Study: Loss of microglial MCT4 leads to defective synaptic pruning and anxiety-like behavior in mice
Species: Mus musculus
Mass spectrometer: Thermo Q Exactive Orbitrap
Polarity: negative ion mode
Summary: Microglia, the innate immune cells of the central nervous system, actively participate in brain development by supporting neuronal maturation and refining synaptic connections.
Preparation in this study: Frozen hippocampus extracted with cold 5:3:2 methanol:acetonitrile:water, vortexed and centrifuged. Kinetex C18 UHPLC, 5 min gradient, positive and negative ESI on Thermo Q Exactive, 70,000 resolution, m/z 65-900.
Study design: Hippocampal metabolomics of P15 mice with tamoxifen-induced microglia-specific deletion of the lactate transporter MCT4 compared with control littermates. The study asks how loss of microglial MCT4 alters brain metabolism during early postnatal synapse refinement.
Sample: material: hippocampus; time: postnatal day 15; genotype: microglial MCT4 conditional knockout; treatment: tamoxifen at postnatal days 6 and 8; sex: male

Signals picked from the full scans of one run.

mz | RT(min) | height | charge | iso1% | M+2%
746.513 | 3.74 | 1.0e5 | 1 | 49 | -
231.087 | 3.74 | 9.5e4 | 1 | 15 | -
722.513 | 3.74 | 9.2e4 | 1 | 47 | 16
201.076 | 3.74 | 9.0e4 | - | - | -
788.520 | 3.74 | 8.5e4 | 1 | 48 | -
774.544 | 3.74 | 8.0e4 | 1 | 48 | -
207.105 | 3.74 | 7.9e4 | - | - | -
750.543 | 3.74 | 7.2e4 | 1 | 50 | -
687.578 | 3.74 | 6.9e4 | 1 | 58 | -
764.523 | 3.74 | 6.1e4 | 1 | 50 | -
772.528 | 3.74 | 5.7e4 | 1 | 50 | -
277.051 | 3.74 | 5.6e4 | - | - | -
742.539 | 3.74 | 5.6e4 | 1 | 44 | 23
200.985 | 3.74 | 5.1e4 | - | - | -
285.083 | 3.74 | 4.8e4 | - | - | -
834.531 | 3.74 | 4.7e4 | 1 | 53 | -
273.134 | 3.74 | 4.2e4 | - | - | -
257.103 | 3.74 | 4.2e4 | - | - | -
838.534 | 3.74 | 4.1e4 | 1 | 44 | -
241.011 | 3.74 | 4.0e4 | - | - | -
213.076 | 3.74 | 3.7e4 | - | - | -
716.523 | 3.74 | 3.4e4 | 1 | 47 | -
273.098 | 3.74 | 3.1e4 | - | - | -
241.108 | 3.74 | 3.0e4 | - | - | -
173.056 | 3.74 | 3.0e4 | - | - | -
231.123 | 3.74 | 2.9e4 | - | - | -
271.119 | 3.74 | 2.8e4 | - | - | -
203.055 | 3.74 | 2.7e4 | - | - | -
786.506 | 3.74 | 2.5e4 | 1 | 59 | -
243.087 | 3.74 | 2.5e4 | - | - | -
301.129 | 3.74 | 2.4e4 | - | - | -
229.071 | 3.74 | 2.4e4 | - | - | -
112.014 | 3.74 | 2.3e4 | - | - | -
102.018 | 3.74 | 2.2e4 | - | - | -
814.535 | 3.74 | 2.2e4 | - | - | -
217.107 | 3.74 | 2.2e4 | - | - | -
315.145 | 3.74 | 2.2e4 | - | - | -
329.160 | 3.74 | 2.0e4 | - | - | -
169.086 | 3.74 | 2.0e4 | - | - | -
419.151 | 3.74 | 1.9e4 | - | - | -
189.077 | 3.74 | 1.8e4 | - | - | -
579.357 | 3.74 | 1.8e4 | - | - | -
295.024 | 3.74 | 1.7e4 | - | - | -
79.956 | 3.74 | 1.7e4 | - | - | -
261.098 | 3.74 | 1.6e4 | - | - | -
259.082 | 3.74 | 1.6e4 | - | - | -
299.113 | 3.74 | 1.6e4 | - | - | -
139.075 | 3.74 | 1.5e4 | - | - | -
227.056 | 3.74 | 1.4e4 | - | - | -
359.171 | 3.74 | 1.4e4 | - | - | -
144.065 | 3.74 | 1.3e4 | - | - | -
285.098 | 3.74 | 1.3e4 | - | - | -
287.150 | 3.74 | 1.3e4 | - | - | -
257.066 | 3.74 | 1.2e4 | - | - | -
199.170 | 3.74 | 1.2e4 | - | - | -
146.027 | 3.74 | 1.2e4 | - | - | -
329.124 | 3.74 | 1.1e4 | - | - | -
141.054 | 3.74 | 9.4e3 | - | - | -
289.093 | 3.74 | 9.3e3 | - | - | -
315.109 | 3.74 | 9.1e3 | - | - | -
303.145 | 3.74 | 8.9e3 | - | - | -
139.039 | 3.74 | 8.7e3 | - | - | -
387.166 | 3.74 | 8.5e3 | - | - | -
297.134 | 3.74 | 8.5e3 | - | - | -
371.171 | 3.74 | 8.4e3 | - | - | -
840.531 | 3.75 | 7.6e4 | 1 | 35 | 34
818.592 | 3.75 | 6.2e4 | 1 | 60 | -
760.491 | 3.75 | 5.2e4 | 1 | 38 | -
890.591 | 3.75 | 5.0e4 | 1 | 59 | -
844.607 | 3.75 | 4.3e4 | 1 | 53 | -
876.575 | 3.75 | 2.8e4 | - | - | -
804.575 | 3.75 | 2.7e4 | - | - | -
199.097 | 3.75 | 2.7e4 | - | - | -
287.113 | 3.75 | 2.5e4 | - | - | -
377.289 | 3.75 | 2.4e4 | - | - | -
185.081 | 3.75 | 2.4e4 | - | - | -
219.175 | 3.75 | 2.0e4 | - | - | -
882.528 | 3.75 | 1.9e4 | - | - | -
285.134 | 3.75 | 1.6e4 | - | - | -
317.124 | 3.75 | 1.6e4 | - | - | -
343.140 | 3.75 | 1.6e4 | - | - | -
734.476 | 3.75 | 1.4e4 | - | - | -
761.582 | 3.75 | 1.2e4 | - | - | -
389.182 | 3.75 | 1.2e4 | - | - | -
306.040 | 3.75 | 6.4e4 | - | - | -
452.278 | 3.75 | 5.9e4 | - | - | -
161.912 | 3.75 | 4.7e4 | - | - | -
242.985 | 3.75 | 4.2e4 | - | - | -
243.123 | 3.75 | 2.9e4 | - | - | -
137.034 | 3.75 | 2.8e4 | - | - | -
580.360 | 3.75 | 1.8e4 | - | - | -
244.982 | 3.75 | 1.4e4 | - | - | -
341.108 | 3.75 | 1.3e4 | - | - | -
116.971 | 3.76 | 6.5e4 | - | - | -
188.971 | 3.76 | 6.4e4 | - | - | -
162.841 | 3.76 | 5.9e4 | - | - | -
130.956 | 3.76 | 5.4e4 | - | - | -
92.926 | 3.76 | 4.9e4 | - | - | -
103.039 | 3.76 | 4.6e4 | - | - | -
259.118 | 3.76 | 4.5e4 | - | - | -
94.924 | 3.76 | 3.0e4 | - | - | -
536.381 | 3.76 | 2.3e4 | - | - | -
276.053 | 3.76 | 1.3e4 | - | - | -
197.081 | 3.76 | 1.2e4 | - | - | -
99.924 | 3.77 | 9.6e4 | - | - | -
160.934 | 3.77 | 8.8e4 | - | - | -
192.958 | 3.77 | 8.7e4 | - | - | -
271.940 | 3.77 | 8.6e4 | - | - | -
71.012 | 3.77 | 7.3e4 | - | - | -
135.970 | 3.77 | 6.6e4 | - | - | -
130.943 | 3.77 | 6.3e4 | - | - | -
212.926 | 3.77 | 5.9e4 | - | - | -
164.838 | 3.77 | 5.3e4 | - | - | -
211.928 | 3.77 | 5.2e4 | - | - | -
105.959 | 3.77 | 4.8e4 | - | - | -
196.024 | 3.77 | 3.1e4 | - | - | -
131.070 | 3.77 | 1.9e4 | - | - | -
129.018 | 3.77 | 9.5e4 | - | - | -
75.007 | 3.77 | 9.1e4 | - | - | -
171.101 | 3.77 | 8.4e4 | - | - | -
174.991 | 3.77 | 8.2e4 | - | - | -
168.988 | 3.77 | 6.6e4 | - | - | -
229.144 | 3.77 | 6.4e4 | - | - | -
215.128 | 3.77 | 6.3e4 | - | - | -
85.028 | 3.77 | 4.1e4 | - | - | -
157.086 | 3.77 | 4.0e4 | - | - | -
241.144 | 3.77 | 3.9e4 | - | - | -
271.191 | 3.77 | 3.5e4 | - | - | -
212.979 | 3.77 | 3.4e4 | - | - | -
153.867 | 3.77 | 3.1e4 | - | - | -
185.117 | 3.77 | 3.0e4 | - | - | -
148.990 | 3.77 | 2.9e4 | - | - | -
257.139 | 3.77 | 2.5e4 | - | - | -
315.181 | 3.77 | 2.3e4 | - | - | -
227.128 | 3.77 | 2.2e4 | - | - | -
88.039 | 3.77 | 1.9e4 | - | - | -
100.002 | 3.77 | 1.8e4 | - | - | -
440.812 | 3.78 | 1.0e5 | - | - | -
324.872 | 3.78 | 7.7e4 | - | - | -
420.806 | 3.78 | 7.6e4 | - | - | -
214.921 | 3.78 | 7.0e4 | - | - | -
265.148 | 3.78 | 6.3e4 | - | - | -
442.809 | 3.78 | 6.0e4 | - | - | -
182.936 | 3.78 | 5.6e4 | - | - | -
383.876 | 3.78 | 5.2e4 | - | - | -
281.866 | 3.78 | 5.2e4 | - | - | -
226.943 | 3.78 | 5.0e4 | - | - | -
213.149 | 3.78 | 4.8e4 | - | - | -
462.816 | 3.78 | 4.5e4 | - | - | -
381.880 | 3.78 | 4.5e4 | - | - | -
283.191 | 3.78 | 4.3e4 | - | - | -
554.346 | 3.78 | 3.8e4 | - | - | -
286.910 | 3.78 | 3.4e4 | - | - | -
224.947 | 3.78 | 3.1e4 | - | - | -
194.927 | 3.78 | 3.1e4 | - | - | -
138.969 | 3.78 | 2.8e4 | - | - | -
122.071 | 3.78 | 1.8e4 | - | - | -
274.888 | 3.78 | 1.5e4 | - | - | -
260.913 | 3.79 | 1.0e5 | - | - | -
196.885 | 3.79 | 9.1e4 | - | - | -
298.878 | 3.79 | 8.3e4 | - | - | -
181.939 | 3.79 | 8.1e4 | - | - | -
319.884 | 3.79 | 7.9e4 | - | - | -
474.792 | 3.79 | 6.7e4 | - | - | -
476.789 | 3.79 | 6.5e4 | - | - | -
204.928 | 3.79 | 5.7e4 | - | - | -
311.168 | 3.79 | 5.3e4 | - | - | -
460.820 | 3.79 | 4.9e4 | - | - | -
602.346 | 3.79 | 4.4e4 | - | - | -
478.293 | 3.79 | 4.4e4 | 1 | 28 | -
582.377 | 3.79 | 4.4e4 | 1 | 38 | -
284.914 | 3.79 | 4.1e4 | - | - | -
518.790 | 3.79 | 4.0e4 | - | - | -
520.786 | 3.79 | 4.0e4 | - | - | -
458.824 | 3.79 | 3.3e4 | - | - | -
100.967 | 3.79 | 3.3e4 | - | - | -
78.964 | 3.79 | 3.1e4 | - | - | -
624.314 | 3.79 | 2.7e4 | - | - | -
299.878 | 3.79 | 2.5e4 | - | - | -
97.974 | 3.79 | 2.3e4 | - | - | -
420.971 | 3.79 | 2.2e4 | - | - | -
243.902 | 3.79 | 2.1e4 | - | - | -
534.760 | 3.79 | 2.1e4 | - | - | -
917.476 | 3.79 | 2.0e4 | - | - | -
175.952 | 3.79 | 1.7e4 | - | - | -
453.282 | 3.79 | 1.6e4 | - | - | -
171.019 | 3.79 | 1.5e4 | - | - | -
99.970 | 3.79 | 8.1e4 | - | - | -
294.895 | 3.79 | 7.5e4 | - | - | -
516.793 | 3.79 | 6.4e4 | - | - | -
296.937 | 3.79 | 6.2e4 | - | - | -
161.888 | 3.79 | 6.1e4 | - | - | -
204.903 | 3.79 | 6.1e4 | - | - | -
162.887 | 3.79 | 5.8e4 | - | - | -
171.138 | 3.79 | 5.7e4 | - | - | -
301.907 | 3.79 | 5.1e4 | - | - | -
298.932 | 3.79 | 5.1e4 | - | - | -
144.976 | 3.79 | 4.6e4 | - | - | -
496.787 | 3.79 | 4.1e4 | - | - | -
205.926 | 3.79 | 4.0e4 | - | - | -
166.890 | 3.79 | 3.5e4 | - | - | -
319.918 | 3.79 | 3.5e4 | - | - | -
552.770 | 3.79 | 3.3e4 | - | - | -
317.922 | 3.79 | 3.3e4 | - | - | -
72.992 | 3.79 | 3.2e4 | - | - | -
396.816 | 3.79 | 3.2e4 | - | - | -
317.888 | 3.79 | 3.1e4 | - | - | -
303.903 | 3.79 | 2.6e4 | - | - | -
494.791 | 3.79 | 2.5e4 | - | - | -
143.914 | 3.79 | 2.3e4 | - | - | -
261.913 | 3.79 | 2.3e4 | - | - | -
414.819 | 3.79 | 2.1e4 | - | - | -
130.086 | 3.79 | 1.8e4 | - | - | -
456.828 | 3.79 | 1.7e4 | - | - | -
296.891 | 3.79 | 1.7e4 | - | - | -
290.903 | 3.80 | 9.3e4 | - | - | -
237.915 | 3.80 | 5.5e4 | - | - | -
234.920 | 3.80 | 5.1e4 | - | - | -
206.905 | 3.80 | 2.5e4 | - | - | -
293.899 | 3.80 | 2.4e4 | - | - | -
269.212 | 3.80 | 2.1e4 | - | - | -
291.902 | 3.80 | 1.9e4 | - | - | -
164.888 | 3.81 | 8.0e4 | - | - | -
118.898 | 3.81 | 6.4e4 | - | - | -
514.797 | 3.81 | 4.6e4 | 1 | 32 | -
320.062 | 3.81 | 4.3e4 | - | - | -
177.948 | 3.81 | 4.1e4 | - | - | -
296.882 | 3.81 | 3.1e4 | - | - | -
185.154 | 3.81 | 3.0e4 | - | - | -
314.893 | 3.81 | 2.9e4 | - | - | -
202.945 | 3.81 | 2.8e4 | - | - | -
146.023 | 3.81 | 2.6e4 | - | - | -
329.288 | 3.81 | 2.1e4 | - | - | -
271.228 | 3.81 | 2.0e4 | - | - | -
376.799 | 3.81 | 1.9e4 | - | - | -
866.552 | 3.81 | 1.8e4 | - | - | -
259.818 | 3.81 | 9.4e3 | - | - | -
372.862 | 3.81 | 7.7e4 | 1 | 26 | 89
434.824 | 3.81 | 7.2e4 | - | - | -
150.888 | 3.81 | 6.1e4 | - | - | -
232.978 | 3.81 | 3.7e4 | - | - | -
390.829 | 3.81 | 3.5e4 | - | - | -
256.922 | 3.81 | 3.5e4 | - | - | -
472.797 | 3.81 | 3.2e4 | - | - | -
203.904 | 3.81 | 2.7e4 | - | - | -
138.979 | 3.81 | 2.5e4 | - | - | -
152.885 | 3.81 | 2.0e4 | - | - | -
512.801 | 3.81 | 1.8e4 | - | - | -
169.833 | 3.81 | 1.8e4 | - | - | -
120.895 | 3.81 | 1.7e4 | - | - | -
282.252 | 3.81 | 1.5e4 | - | - | -
284.267 | 3.81 | 1.3e4 | - | - | -
77.968 | 3.81 | 1.2e4 | - | - | -
551.298 | 3.81 | 1.1e4 | - | - | -
239.871 | 3.82 | 8.7e4 | - | - | -
297.243 | 3.82 | 3.1e4 | - | - | -
309.856 | 3.82 | 2.8e4 | - | - | -
221.066 | 3.82 | 2.4e4 | - | - | -
311.856 | 3.82 | 2.0e4 | - | - | -
454.831 | 3.82 | 1.9e4 | - | - | -
314.857 | 3.82 | 1.9e4 | - | - | -
325.184 | 3.82 | 1.8e4 | - | - | -
526.314 | 3.82 | 1.8e4 | - | - | -
112.050 | 3.82 | 1.7e4 | - | - | -
208.934 | 3.82 | 1.6e4 | - | - | -
167.019 | 3.82 | 1.4e4 | - | - | -
308.855 | 3.82 | 1.4e4 | - | - | -
171.830 | 3.82 | 1.2e4 | - | - | -
199.169 | 3.82 | 7.2e4 | - | - | -
234.819 | 3.82 | 6.7e4 | - | - | -
432.828 | 3.82 | 4.3e4 | 1 | 30 | -
312.856 | 3.82 | 3.7e4 | - | - | -
452.835 | 3.82 | 3.2e4 | - | - | -
299.044 | 3.82 | 3.0e4 | - | - | -
306.857 | 3.82 | 2.7e4 | - | - | -
235.819 | 3.82 | 1.9e4 | - | - | -
227.040 | 3.82 | 1.6e4 | - | - | -
262.818 | 3.82 | 1.4e4 | - | - | -
145.013 | 3.82 | 1.2e4 | - | - | -
409.235 | 3.82 | 1.1e4 | - | - | -
102.054 | 3.82 | 1.0e4 | - | - | -
397.763 | 3.82 | 8.2e3 | - | - | -
240.076 | 3.83 | 3.8e4 | - | - | -
430.833 | 3.83 | 3.5e4 | - | - | -
310.854 | 3.83 | 2.8e4 | - | - | -
298.824 | 3.83 | 1.2e4 | - | - | -
398.761 | 3.83 | 1.2e4 | - | - | -
162.018 | 3.83 | 7.8e3 | - | - | -
93.000 | 3.84 | 1.4e4 | - | - | -
184.985 | 3.84 | 1.2e4 | - | - | -
279.232 | 3.84 | 1.2e4 | - | - | -
242.872 | 3.84 | 8.3e4 | - | - | -
353.856 | 3.84 | 4.7e4 | - | - | -
241.217 | 3.84 | 1.7e4 | - | - | -
136.963 | 3.84 | 1.7e4 | - | - | -
200.858 | 3.84 | 1.2e4 | - | - | -
241.870 | 3.84 | 8.9e3 | - | - | -
80.010 | 3.84 | 8.6e3 | - | - | -
100.924 | 3.84 | 8.5e3 | - | - | -
260.817 | 3.84 | 8.5e3 | - | - | -
134.937 | 3.84 | 7.9e3 | - | - | -
236.870 | 3.85 | 7.6e4 | - | - | -
275.878 | 3.85 | 3.8e4 | - | - | -
450.839 | 3.85 | 3.0e4 | - | - | -
240.081 | 3.85 | 2.4e4 | - | - | -
213.185 | 3.85 | 2.1e4 | - | - | -
350.861 | 3.85 | 1.7e4 | - | - | -
218.857 | 3.85 | 1.5e4 | - | - | -
301.095 | 3.85 | 1.2e4 | - | - | -
225.185 | 3.85 | 1.1e4 | - | - | -
294.885 | 3.85 | 7.1e3 | - | - | -
218.852 | 3.86 | 6.6e4 | - | - | -
215.009 | 3.86 | 2.6e4 | - | - | -
455.776 | 3.86 | 1.1e4 | - | - | -
219.852 | 3.86 | 9.3e3 | - | - | -
270.888 | 3.86 | 8.2e3 | - | - | -
360.035 | 3.86 | 7.9e3 | - | - | -
303.083 | 3.86 | 3.0e4 | - | - | -
176.894 | 3.86 | 2.6e4 | - | - | -
147.029 | 3.86 | 1.6e4 | - | - | -
318.836 | 3.86 | 1.3e4 | - | - | -
239.936 | 3.86 | 1.2e4 | - | - | -
234.913 | 3.86 | 1.1e4 | - | - | -
317.837 | 3.86 | 1.1e4 | - | - | -
403.008 | 3.86 | 9.0e3 | - | - | -
118.950 | 3.86 | 8.4e3 | - | - | -
134.016 | 3.86 | 8.2e3 | - | - | -
199.850 | 3.87 | 2.3e4 | - | - | -
180.899 | 3.87 | 1.7e4 | - | - | -
332.877 | 3.88 | 1.2e4 | - | - | -
125.927 | 3.88 | 1.2e4 | - | - | -
363.034 | 3.88 | 9.8e3 | - | - | -
453.781 | 3.88 | 6.5e3 | - | - | -
346.055 | 3.88 | 7.8e4 | - | - | -
372.808 | 3.88 | 5.8e4 | - | - | -
156.000 | 3.88 | 4.7e4 | - | - | -
178.883 | 3.88 | 4.2e4 | - | - | -
136.897 | 3.88 | 3.7e4 | - | - | -
297.827 | 3.88 | 3.3e4 | - | - | -
374.805 | 3.88 | 3.3e4 | - | - | -
323.028 | 3.88 | 2.3e4 | - | - | -
255.900 | 3.88 | 1.7e4 | - | - | -
318.777 | 3.88 | 1.7e4 | - | - | -
242.860 | 3.88 | 1.7e4 | - | - | -
110.984 | 3.88 | 1.5e4 | - | - | -
395.756 | 3.88 | 1.1e4 | - | - | -
236.887 | 3.88 | 1.0e4 | - | - | -
314.838 | 3.88 | 1.0e4 | - | - | -
322.839 | 3.88 | 7.6e3 | - | - | -
338.988 | 3.88 | 7.6e3 | - | - | -
172.961 | 3.88 | 6.6e3 | - | - | -
144.055 | 3.88 | 5.0e3 | - | - | -
125.899 | 3.89 | 2.3e4 | - | - | -
276.820 | 3.89 | 2.2e4 | - | - | -
288.929 | 3.89 | 2.1e4 | - | - | -
100.990 | 3.89 | 7.6e3 | - | - | -
120.895 | 3.89 | 6.7e3 | - | - | -
271.971 | 3.89 | 6.3e3 | - | - | -
134.850 | 3.89 | 6.2e3 | - | - | -
285.073 | 3.89 | 6.1e3 | - | - | -
274.872 | 3.90 | 9.6e4 | - | - | -
227.201 | 3.90 | 4.4e4 | 1 | 18 | -
317.779 | 3.90 | 4.4e4 | - | - | -
362.050 | 3.90 | 3.3e4 | - | - | -
454.777 | 3.90 | 2.9e4 | - | - | -
136.963 | 3.90 | 2.1e4 | - | - | -
275.872 | 3.90 | 1.7e4 | - | - | -
452.781 | 3.90 | 1.7e4 | - | - | -
254.913 | 3.90 | 1.7e4 | - | - | -
320.837 | 3.90 | 1.6e4 | - | - | -
456.773 | 3.90 | 1.2e4 | - | - | -
445.016 | 3.90 | 1.2e4 | - | - | -
338.066 | 3.90 | 9.8e3 | - | - | -
162.102 | 3.90 | 8.9e3 | - | - | -
419.987 | 3.90 | 8.9e3 | - | - | -
118.917 | 3.90 | 7.6e3 | - | - | -
227.004 | 3.90 | 6.8e3 | - | - | -
137.023 | 3.90 | 6.0e3 | - | - | -
370.813 | 3.90 | 5.9e3 | - | - | -
306.990 | 3.90 | 5.0e3 | - | - | -
171.005 | 3.90 | 7.0e4 | - | - | -
191.019 | 3.90 | 6.5e4 | - | - | -
194.945 | 3.90 | 5.7e4 | - | - | -
259.022 | 3.90 | 5.1e4 | - | - | -
197.894 | 3.90 | 3.8e4 | - | - | -
136.990 | 3.90 | 2.4e4 | - | - | -
394.755 | 3.90 | 2.1e4 | - | - | -
314.784 | 3.90 | 1.9e4 | - | - | -
377.013 | 3.90 | 1.6e4 | - | - | -
215.859 | 3.90 | 1.4e4 | - | - | -
234.941 | 3.90 | 1.4e4 | - | - | -
176.942 | 3.90 | 1.2e4 | - | - | -
319.043 | 3.90 | 9.8e3 | - | - | -
241.860 | 3.90 | 9.6e3 | - | - | -
238.859 | 3.90 | 8.8e3 | - | - | -
130.050 | 3.91 | 2.5e4 | - | - | -
144.976 | 3.91 | 1.9e4 | - | - | -
229.011 | 3.91 | 1.9e4 | - | - | -
375.804 | 3.91 | 1.0e4 | - | - | -
80.973 | 3.91 | 1.0e4 | - | - | -
